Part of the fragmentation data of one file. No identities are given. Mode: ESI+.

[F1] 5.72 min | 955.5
(736.8) 14, (801.6) 13, (818.0) 36, (820.1) 13, (840.2) 21, (883.1) 14, (885.9) 21, (890.4) 27, (907.7) 23, (908.4) 24, (914.4) 31, (915.1) 32, (917.9) 17, (930.7) 13, (932.5) 29, (936.1) 31, (936.9) 100, (938.1) 49

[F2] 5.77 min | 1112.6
(880.8) 12, (885.1) 12, (1023.4) 20, (1024.4) 4, (1035.2) 11, (1038.6) 10, (1041.8) 22, (1053.2) 20, (1056.4) 13, (1077.5) 25, (1078.3) 24, (1079.4) 36, (1082.5) 10, (1089.1) 9, (1090.5) 94, (1091.1) 100, (1091.7) 20, (1094.7) 37

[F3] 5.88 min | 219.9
(82.7) 12, (89.9) 47, (118.0) 10, (119.0) 32, (135.0) 10, (150.9) 77, (159.0) 20, (161.0) 17, (173.0) 10, (175.9) 17, (177.0) 23, (178.0) 7, (191.0) 16, (195.9) 7, (201.0) 100, (202.0) 67, (203.0) 26, (210.3) 11

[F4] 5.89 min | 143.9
(59.9) 2, (82.8) 4, (84.0) 2, (88.0) 2, (96.9) 100, (97.9) 12, (100.9) 26, (101.8) 44, (116.0) 2, (119.8) 20, (122.4) 20, (123.0) 4, (124.9) 40, (125.9) 11, (131.3) 33, (131.9) 5, (133.9) 7, (134.5) 12

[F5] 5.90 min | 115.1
(67.8) 6, (68.9) 18, (69.8) 46, (70.9) 5, (71.9) 7, (72.9) 5, (78.8) 51, (79.9) 5, (83.9) 8, (85.8) 18, (86.9) 8, (93.3) 8, (94.4) 6, (95.9) 88, (96.9) 100, (97.9) 5, (102.2) 16, (103.2) 12

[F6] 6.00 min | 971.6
(869.4) 14, (886.2) 9, (898.3) 25, (902.6) 16, (904.1) 30, (911.9) 13, (918.9) 13, (924.0) 16, (925.1) 36, (941.9) 9, (947.2) 18, (948.2) 34, (951.3) 11, (952.6) 100, (953.5) 10, (955.1) 26, (955.6) 39, (958.9) 9

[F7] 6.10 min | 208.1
(120.9) 5, (122.8) 21, (124.9) 6, (131.0) 11, (136.9) 9, (139.9) 100, (149.0) 6, (150.9) 9, (164.0) 5, (166.1) 8, (167.0) 5, (179.1) 10, (180.1) 8, (181.0) 23, (189.0) 41, (189.8) 81, (191.0) 38, (192.0) 13

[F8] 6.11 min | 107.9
(59.0) 3, (60.0) 3, (60.9) 12, (72.9) 5, (78.8) 56, (79.9) 12, (80.9) 4, (86.4) 28, (88.8) 100, (89.9) 3, (90.9) 15, (91.8) 6, (95.3) 60, (96.0) 2, (104.8) 2

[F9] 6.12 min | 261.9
(85.9) 14, (132.0) 100, (133.0) 6, (229.9) 2, (233.0) 2, (243.0) 7, (244.0) 16, (245.0) 47

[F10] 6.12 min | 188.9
(56.8) 6, (85.9) 4, (125.9) 8, (129.0) 12, (129.9) 4, (141.9) 12, (143.0) 15, (143.9) 7, (146.0) 7, (146.9) 12, (148.4) 18, (159.9) 4, (160.9) 7, (170.0) 100, (170.9) 47, (172.1) 10, (178.9) 4, (179.8) 9

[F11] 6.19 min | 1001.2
(676.0) 14, (894.2) 14, (899.8) 13, (901.0) 12, (924.6) 25, (932.8) 100, (933.7) 48, (950.5) 16, (953.0) 22, (956.4) 17, (959.8) 19, (977.0) 17, (978.0) 22, (979.3) 13, (981.3) 33, (982.1) 27, (982.9) 51, (983.4) 15

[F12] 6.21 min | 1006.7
(663.1) 50, (710.2) 13, (873.9) 13, (930.5) 12, (935.0) 18, (936.8) 20, (937.7) 28, (938.6) 35, (939.3) 20, (948.2) 13, (964.7) 14, (970.4) 16, (971.1) 40, (983.9) 21, (987.3) 100, (988.2) 44, (989.0) 64, (993.4) 17

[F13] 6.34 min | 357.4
(177.1) 8, (188.6) 55, (197.2) 19, (227.1) 6, (229.1) 7, (242.2) 5, (287.2) 4, (289.0) 100, (290.0) 20, (296.7) 4, (300.2) 5, (311.2) 23, (312.2) 9, (328.1) 6, (338.2) 20, (339.1) 37, (340.2) 21, (347.9) 7

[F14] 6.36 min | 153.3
(93.0) 19, (94.9) 18, (107.0) 19, (108.9) 24, (109.8) 29, (110.9) 53, (111.9) 88, (123.9) 9, (124.9) 33, (128.9) 11, (129.8) 30, (132.2) 11, (134.0) 23, (135.0) 100, (135.9) 17, (140.3) 10, (141.2) 36, (143.4) 7

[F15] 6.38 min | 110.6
(65.9) 9, (67.0) 3, (67.9) 4, (81.8) 40, (82.8) 32, (89.2) 21, (90.3) 9, (91.8) 7, (92.9) 7, (94.0) 3, (98.1) 100, (99.2) 36, (99.9) 6, (100.8) 7, (107.2) 13, (108.1) 3

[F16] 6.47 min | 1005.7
(868.1) 14, (904.0) 12, (924.5) 27, (928.7) 11, (930.0) 30, (936.0) 14, (939.5) 15, (946.9) 15, (947.7) 33, (951.1) 14, (964.5) 26, (970.2) 13, (972.0) 15, (982.8) 17, (985.9) 60, (986.7) 100, (987.5) 52, (988.5) 21

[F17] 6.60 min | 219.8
(89.9) 85, (102.0) 9, (116.9) 11, (118.1) 12, (119.0) 33, (130.0) 17, (150.9) 89, (159.0) 15, (173.0) 32, (174.0) 10, (176.0) 13, (177.8) 14, (189.1) 13, (198.5) 12, (201.0) 100, (202.0) 68, (202.9) 20, (209.9) 19

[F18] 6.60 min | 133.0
(85.9) 100, (86.9) 12, (89.9) 17, (90.9) 12, (104.9) 38, (113.9) 3, (114.8) 12, (115.9) 3, (124.9) 5

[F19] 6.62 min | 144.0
(83.9) 2, (96.9) 100, (97.9) 11, (100.9) 25, (101.8) 22, (116.0) 3, (119.8) 9, (122.6) 10, (124.9) 19, (125.9) 8, (131.4) 18, (132.2) 4, (133.9) 3, (134.5) 7, (135.1) 2

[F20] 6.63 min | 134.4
(56.9) 3, (57.5) 3, (73.0) 3, (84.9) 30, (85.6) 7, (92.5) 13, (106.5) 100, (112.1) 12, (113.6) 31, (114.5) 4, (122.4) 96, (123.2) 26, (125.5) 51, (131.3) 5

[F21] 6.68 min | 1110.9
(857.4) 7, (911.6) 6, (931.9) 7, (1019.6) 6, (1045.9) 5, (1051.8) 6, (1052.6) 9, (1053.6) 6, (1060.8) 7, (1067.8) 6, (1068.5) 6, (1077.4) 45, (1078.3) 100, (1080.3) 6, (1087.4) 18, (1088.1) 25, (1092.4) 18, (1093.1) 17

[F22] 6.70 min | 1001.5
(862.1) 18, (862.7) 15, (932.0) 28, (932.7) 81, (933.4) 100, (940.1) 14, (954.9) 35, (955.8) 18, (965.6) 30, (970.9) 33, (976.4) 19, (977.3) 52, (978.0) 16, (979.5) 22, (981.9) 45, (982.5) 30, (983.2) 48, (984.8) 45

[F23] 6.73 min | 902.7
(765.7) 9, (815.6) 7, (825.2) 7, (834.1) 10, (835.0) 11, (835.9) 6, (841.9) 5, (853.5) 9, (855.0) 6, (856.9) 14, (857.4) 13, (867.7) 6, (869.9) 5, (878.7) 10, (883.5) 100, (884.5) 38, (885.4) 24, (886.5) 8

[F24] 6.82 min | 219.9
(82.9) 9, (89.8) 81, (118.0) 14, (118.9) 53, (147.9) 16, (150.9) 49, (158.9) 22, (172.9) 22, (173.9) 9, (175.9) 24, (177.0) 40, (189.0) 17, (190.9) 17, (197.8) 11, (201.0) 100, (202.0) 82, (203.0) 30, (211.0) 10

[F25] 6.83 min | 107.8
(60.0) 10, (60.9) 5, (67.0) 6, (73.0) 4, (78.9) 100, (79.9) 11, (83.9) 4, (84.5) 3, (86.4) 17, (87.9) 3, (88.9) 83, (90.0) 7, (90.8) 30, (93.0) 12, (95.5) 28, (96.6) 10

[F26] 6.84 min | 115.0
(67.8) 7, (68.8) 13, (69.9) 93, (70.9) 6, (71.9) 7, (73.0) 4, (78.9) 43, (80.0) 3, (83.9) 3, (85.9) 33, (86.9) 14, (93.4) 10, (94.3) 6, (95.9) 75, (96.9) 100, (97.9) 5, (102.4) 29, (103.3) 18

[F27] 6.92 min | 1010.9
(668.3) 14, (758.8) 15, (913.4) 23, (935.4) 15, (936.2) 29, (937.6) 26, (945.1) 32, (964.0) 13, (965.5) 52, (966.4) 21, (971.1) 23, (975.5) 14, (976.0) 21, (979.0) 26, (987.5) 16, (991.3) 100, (992.2) 59, (993.8) 28

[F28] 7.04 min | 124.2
(74.0) 3, (80.8) 11, (81.9) 10, (82.8) 6, (94.9) 7, (96.0) 4, (96.8) 3, (100.0) 4, (100.8) 8, (105.0) 3, (105.8) 100, (106.9) 85, (111.8) 10, (112.4) 9, (113.0) 13, (114.2) 11, (121.9) 5, (123.9) 14

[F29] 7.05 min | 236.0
(69.9) 6, (109.9) 41, (111.0) 3, (117.9) 27, (137.9) 11, (162.0) 57, (163.0) 6, (165.9) 100, (166.9) 11, (190.0) 21, (191.0) 6, (207.0) 59, (208.1) 8, (217.0) 29, (218.0) 10, (219.0) 2

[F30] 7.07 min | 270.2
(138.1) 13, (158.2) 14, (180.2) 11, (191.9) 12, (199.1) 10, (208.2) 21, (210.3) 11, (223.1) 22, (224.1) 34, (226.2) 21, (226.9) 29, (228.2) 45, (241.1) 25, (242.1) 25, (251.1) 99, (252.0) 100, (253.1) 37, (254.0) 12

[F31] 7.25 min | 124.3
(73.8) 4, (80.0) 2, (80.9) 8, (81.9) 7, (82.8) 6, (95.0) 10, (97.0) 2, (100.9) 6, (103.0) 3, (104.9) 3, (105.8) 100, (106.9) 60, (111.8) 16, (112.4) 4, (113.0) 3, (114.1) 17, (124.0) 11

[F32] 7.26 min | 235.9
(69.9) 7, (109.9) 46, (111.0) 3, (117.9) 47, (118.9) 3, (132.0) 3, (137.9) 13, (162.1) 54, (163.0) 6, (165.9) 100, (166.9) 10, (190.0) 18, (191.0) 6, (192.0) 2, (207.0) 61, (208.1) 9, (217.0) 27, (218.0) 10

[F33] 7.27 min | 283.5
(150.0) 20, (151.0) 5, (151.9) 74, (153.0) 4, (154.0) 98, (155.0) 5, (192.0) 10, (192.7) 19, (219.0) 2, (247.2) 16, (248.2) 3, (264.1) 4, (265.1) 100, (266.2) 19, (267.1) 2, (273.0) 4, (273.6) 6, (274.1) 5

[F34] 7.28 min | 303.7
(122.8) 9, (173.9) 3, (235.0) 2, (244.0) 2, (245.0) 8, (256.4) 7, (256.9) 55, (258.0) 9, (262.1) 8, (276.1) 2, (278.9) 4, (281.1) 7, (285.1) 5, (286.1) 7, (287.1) 14, (294.5) 100, (295.3) 39, (296.1) 3

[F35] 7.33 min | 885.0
(679.1) 3, (681.6) 4, (683.3) 2, (731.6) 3, (739.1) 7, (810.7) 4, (835.6) 13, (837.6) 3, (847.9) 3, (853.4) 7, (854.6) 5, (861.1) 4, (862.1) 4, (865.4) 100, (866.4) 39, (867.5) 66, (868.5) 11, (870.7) 5

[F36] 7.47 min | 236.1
(69.9) 7, (109.9) 46, (110.9) 3, (117.9) 50, (119.0) 3, (132.0) 4, (137.8) 13, (149.0) 2, (162.0) 53, (163.0) 6, (165.9) 100, (166.9) 9, (190.0) 18, (191.0) 6, (207.0) 59, (208.1) 8, (217.0) 23, (218.0) 11

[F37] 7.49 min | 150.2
(102.0) 5, (102.9) 16, (103.9) 16, (130.0) 6, (130.9) 100, (131.9) 21, (132.9) 42

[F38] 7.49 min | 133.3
(85.9) 100, (86.9) 41, (87.8) 5, (89.9) 37, (90.9) 13, (104.9) 35, (106.0) 2, (113.9) 3, (114.9) 34, (115.9) 19, (121.7) 5, (122.9) 2, (123.9) 3, (125.0) 23

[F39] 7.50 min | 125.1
(54.9) 30, (56.8) 4, (83.0) 35, (89.9) 9, (95.2) 20, (96.9) 45, (101.9) 8, (103.0) 10, (104.0) 41, (105.8) 13, (108.0) 4, (109.0) 7, (109.9) 4, (110.8) 100, (111.9) 24, (113.0) 14, (115.1) 5, (116.1) 5

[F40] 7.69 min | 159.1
(69.9) 3, (72.7) 2, (73.9) 11, (90.8) 22, (98.8) 6, (101.9) 9, (102.9) 3, (111.9) 24, (112.9) 18, (113.9) 100, (114.9) 10, (116.9) 3, (131.9) 4, (141.0) 6

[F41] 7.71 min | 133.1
(85.9) 100, (86.9) 11, (89.8) 16, (104.9) 2, (114.9) 9, (115.9) 3, (124.9) 4

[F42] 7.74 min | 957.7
(785.0) 23, (794.1) 17, (810.1) 40, (818.4) 18, (861.3) 25, (867.2) 34, (883.2) 53, (890.9) 47, (894.3) 31, (895.8) 39, (904.2) 23, (910.7) 17, (911.8) 21, (914.8) 26, (938.1) 50, (939.0) 46, (939.9) 100, (940.6) 48

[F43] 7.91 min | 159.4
(69.9) 5, (72.8) 3, (73.9) 12, (90.8) 21, (98.8) 9, (99.9) 3, (102.0) 17, (102.9) 4, (111.9) 39, (112.9) 37, (113.9) 100, (114.9) 15, (115.9) 4, (116.9) 5, (131.9) 4, (140.9) 8, (146.7) 2

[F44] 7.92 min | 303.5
(122.8) 6, (172.0) 2, (245.0) 7, (256.2) 6, (256.9) 38, (258.0) 12, (262.1) 7, (279.0) 4, (279.8) 2, (281.2) 7, (284.2) 5, (285.1) 6, (286.1) 6, (287.2) 16, (288.2) 3, (293.6) 8, (294.5) 100, (295.3) 34

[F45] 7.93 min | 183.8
(103.9) 16, (104.8) 19, (114.7) 9, (124.9) 19, (137.0) 12, (138.0) 24, (141.9) 18, (155.0) 18, (156.1) 12, (160.4) 17, (162.5) 9, (165.0) 84, (165.9) 100, (166.9) 10, (171.4) 55, (172.3) 7, (174.3) 83, (175.0) 10

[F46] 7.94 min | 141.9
(84.9) 23, (97.9) 72, (102.0) 5, (113.1) 4, (113.9) 100, (119.0) 7, (123.9) 4, (125.0) 3, (128.5) 11, (130.9) 8

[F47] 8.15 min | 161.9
(59.8) 24, (84.0) 15, (89.9) 9, (90.9) 8, (92.9) 7, (102.0) 9, (102.9) 15, (104.9) 14, (114.9) 21, (116.0) 12, (117.0) 14, (119.0) 20, (120.0) 6, (129.9) 23, (132.9) 53, (142.9) 43, (143.9) 100, (149.9) 6

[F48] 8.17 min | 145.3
(70.9) 4, (84.9) 8, (96.8) 8, (97.9) 6, (98.9) 9, (101.9) 4, (103.8) 52, (108.9) 3, (116.0) 2, (116.9) 3, (118.0) 4, (121.9) 33, (122.6) 3, (125.9) 5, (126.9) 100, (128.0) 10, (132.8) 7, (133.4) 2

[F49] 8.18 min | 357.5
(177.0) 4, (188.6) 100, (189.1) 16, (197.2) 41, (267.0) 7, (268.1) 5, (269.0) 5, (286.9) 10, (288.8) 89, (289.9) 8, (297.1) 5, (311.0) 9, (321.3) 5, (329.0) 5, (338.2) 11, (339.1) 37, (340.2) 12, (348.1) 4

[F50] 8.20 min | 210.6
(69.9) 23, (85.9) 17, (138.1) 6, (155.1) 5, (166.1) 10, (167.0) 5, (168.9) 36, (180.9) 5, (181.9) 30, (183.1) 100, (189.1) 11, (189.7) 17, (192.0) 19, (193.0) 52, (194.1) 22, (198.3) 11, (200.9) 11, (201.6) 7

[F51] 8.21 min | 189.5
(95.7) 29, (115.3) 14, (116.0) 12, (118.7) 29, (127.4) 67, (136.3) 31, (137.4) 23, (140.1) 33, (145.1) 24, (149.0) 100, (152.2) 14, (158.8) 6, (168.7) 10, (177.0) 59, (177.5) 48, (178.4) 41, (186.4) 34, (187.5) 19

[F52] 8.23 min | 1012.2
(884.0) 16, (927.7) 30, (942.6) 77, (943.8) 18, (964.8) 28, (966.6) 28, (968.4) 30, (981.5) 30, (982.6) 14, (987.8) 34, (988.7) 22, (989.9) 31, (992.5) 52, (993.2) 47, (993.9) 100, (994.6) 22, (996.5) 14, (998.5) 23

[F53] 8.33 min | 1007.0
(883.1) 55, (913.9) 18, (930.5) 15, (936.9) 25, (937.5) 16, (938.4) 27, (940.1) 23, (959.8) 20, (961.1) 54, (964.3) 36, (973.5) 33, (975.9) 15, (983.6) 28, (987.6) 91, (988.5) 100, (990.0) 35, (990.9) 15, (996.7) 16

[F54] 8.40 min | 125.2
(68.9) 2, (80.9) 5, (82.0) 3, (82.9) 5, (83.8) 3, (84.7) 100, (97.0) 6, (103.8) 2, (105.8) 27, (106.9) 25, (107.9) 14, (112.9) 10, (113.4) 4, (121.6) 2

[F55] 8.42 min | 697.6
(360.3) 100, (424.6) 7, (492.8) 9, (559.9) 30, (560.7) 68, (561.7) 9, (628.0) 29, (628.8) 52, (630.0) 22, (649.9) 19, (650.7) 16, (651.2) 15, (652.1) 12, (666.5) 8, (674.8) 6, (678.1) 18, (679.2) 23, (680.3) 10

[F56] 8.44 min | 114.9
(67.8) 9, (68.9) 14, (69.8) 47, (70.9) 5, (71.9) 7, (72.8) 5, (78.8) 52, (83.8) 7, (84.9) 4, (85.9) 18, (86.9) 8, (93.3) 23, (94.4) 11, (95.9) 96, (96.8) 100, (98.0) 4, (102.3) 39, (103.3) 21

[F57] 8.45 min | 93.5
(82.0) 80, (82.9) 100, (90.9) 5

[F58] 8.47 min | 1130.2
(1015.8) 45, (1016.7) 30, (1029.0) 24, (1049.5) 12, (1050.4) 19, (1058.9) 14, (1071.8) 42, (1072.9) 21, (1080.5) 94, (1081.1) 83, (1081.8) 68, (1098.3) 21, (1107.0) 100, (1107.6) 83, (1108.2) 93, (1111.6) 12, (1112.1) 12, (1115.3) 25

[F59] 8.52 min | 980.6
(842.9) 42, (910.9) 61, (912.5) 24, (919.0) 21, (920.3) 15, (924.9) 11, (929.0) 15, (932.8) 100, (933.5) 18, (934.8) 11, (936.9) 19, (942.8) 16, (945.2) 11, (960.8) 12, (961.7) 30, (962.6) 41, (963.6) 15, (966.0) 16

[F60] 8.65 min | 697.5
(424.8) 13, (560.0) 41, (560.9) 88, (627.8) 42, (628.8) 100, (630.0) 32, (637.0) 22, (649.9) 33, (650.8) 60, (652.1) 31, (665.9) 15, (666.7) 15, (674.0) 13, (677.8) 25, (678.4) 25, (679.1) 65, (679.8) 28, (680.5) 18

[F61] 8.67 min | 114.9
(67.8) 9, (68.8) 21, (69.9) 33, (70.9) 5, (71.9) 7, (72.9) 7, (78.8) 49, (80.0) 5, (83.8) 7, (85.8) 18, (86.9) 10, (93.3) 12, (94.2) 10, (95.9) 88, (96.9) 100, (97.9) 6, (102.3) 37, (103.2) 14

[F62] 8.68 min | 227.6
(90.8) 5, (158.8) 100, (159.8) 3, (166.9) 3, (175.1) 6, (193.1) 15, (209.0) 11, (210.1) 18, (211.1) 19

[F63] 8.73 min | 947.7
(799.9) 12, (810.6) 12, (832.0) 12, (877.9) 43, (878.8) 18, (879.6) 22, (894.7) 18, (897.4) 12, (899.6) 26, (900.1) 25, (901.0) 50, (912.3) 13, (914.4) 11, (926.2) 24, (927.9) 26, (928.8) 100, (929.8) 38, (935.0) 11

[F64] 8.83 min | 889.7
(685.3) 8, (750.2) 5, (815.5) 8, (820.0) 16, (820.7) 12, (821.6) 7, (841.6) 28, (842.5) 6, (843.0) 14, (844.8) 9, (847.0) 9, (856.5) 9, (861.5) 26, (865.5) 7, (870.5) 46, (871.5) 100, (872.7) 13, (874.6) 9

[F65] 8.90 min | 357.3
(164.9) 2, (176.9) 2, (188.5) 37, (189.2) 3, (197.1) 15, (242.1) 3, (267.0) 5, (288.0) 5, (288.9) 100, (290.0) 4, (297.2) 3, (310.9) 12, (312.2) 2, (338.3) 7, (339.0) 14, (340.2) 5, (347.3) 2, (348.2) 4

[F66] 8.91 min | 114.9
(67.8) 11, (68.9) 22, (69.9) 40, (70.9) 9, (71.9) 9, (72.9) 6, (78.9) 66, (79.9) 4, (84.0) 5, (85.9) 16, (86.9) 6, (93.4) 11, (94.3) 6, (95.9) 100, (96.9) 92, (98.0) 6, (102.3) 19, (103.2) 11

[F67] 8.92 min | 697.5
(559.8) 34, (560.7) 75, (627.8) 54, (628.7) 100, (629.9) 25, (636.5) 14, (646.7) 11, (649.9) 45, (650.9) 53, (652.0) 15, (653.6) 14, (662.6) 12, (674.2) 12, (677.9) 16, (678.5) 47, (679.3) 58, (680.1) 22, (680.8) 20

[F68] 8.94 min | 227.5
(90.8) 4, (158.9) 100, (159.8) 2, (175.0) 3, (193.1) 6, (209.0) 13, (210.1) 11, (211.0) 9

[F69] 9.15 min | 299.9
(164.0) 6, (167.9) 11, (170.0) 6, (211.0) 72, (214.0) 7, (224.9) 26, (226.2) 6, (231.0) 10, (232.0) 28, (232.9) 6, (253.0) 13, (256.1) 7, (269.1) 6, (271.0) 100, (272.1) 10, (281.0) 50, (282.0) 27, (283.1) 22

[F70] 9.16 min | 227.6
(90.8) 4, (159.0) 100, (159.8) 2, (175.1) 3, (193.0) 7, (209.1) 6, (210.2) 11, (211.0) 11

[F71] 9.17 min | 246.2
(117.9) 40, (119.9) 35, (156.1) 16, (170.9) 11, (176.8) 34, (181.0) 60, (186.0) 9, (199.1) 11, (200.0) 19, (201.0) 13, (202.1) 32, (217.0) 100, (218.1) 10, (227.0) 55, (228.1) 56, (229.0) 44, (230.0) 47, (237.0) 9

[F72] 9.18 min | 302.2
(151.9) 21, (170.9) 4, (171.9) 85, (173.1) 5, (232.9) 8, (245.0) 28, (255.0) 6, (256.0) 6, (256.9) 6, (258.0) 12, (271.0) 8, (281.0) 6, (283.0) 23, (284.0) 16, (287.1) 9, (293.5) 14, (294.4) 100, (295.0) 5

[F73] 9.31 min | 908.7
(742.3) 7, (791.9) 7, (818.5) 9, (833.4) 7, (839.1) 16, (840.0) 9, (840.6) 17, (847.5) 10, (864.0) 7, (864.8) 11, (865.5) 22, (871.8) 10, (877.8) 12, (886.1) 11, (889.4) 100, (890.2) 15, (890.9) 19, (891.7) 13

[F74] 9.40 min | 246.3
(118.0) 39, (119.9) 50, (156.0) 10, (176.9) 22, (181.0) 49, (185.0) 6, (186.0) 7, (199.0) 12, (200.0) 16, (201.0) 9, (202.1) 19, (217.0) 100, (218.0) 10, (227.0) 46, (228.0) 35, (229.1) 44, (230.0) 46, (230.9) 8

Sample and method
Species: Streptomyces roseosporus
Mass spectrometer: LTQ FT
Study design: Streptomyces roseosporus colonies grown on agar were treated with an actinobacterial signaling metabolite and compared with untreated controls. Colonies were sampled by nanoDESI-MS over several days to follow the effect of the signal.
Run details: time: day 4; medium: agar medium; material: colony on agar; treatment: actinobacterial signaling metabolite (HYM); extract: polar; method: nanoDESI-MS, LTQ FT
Project: Streptomyces roseosporus vs. bacterial signaling metabolite
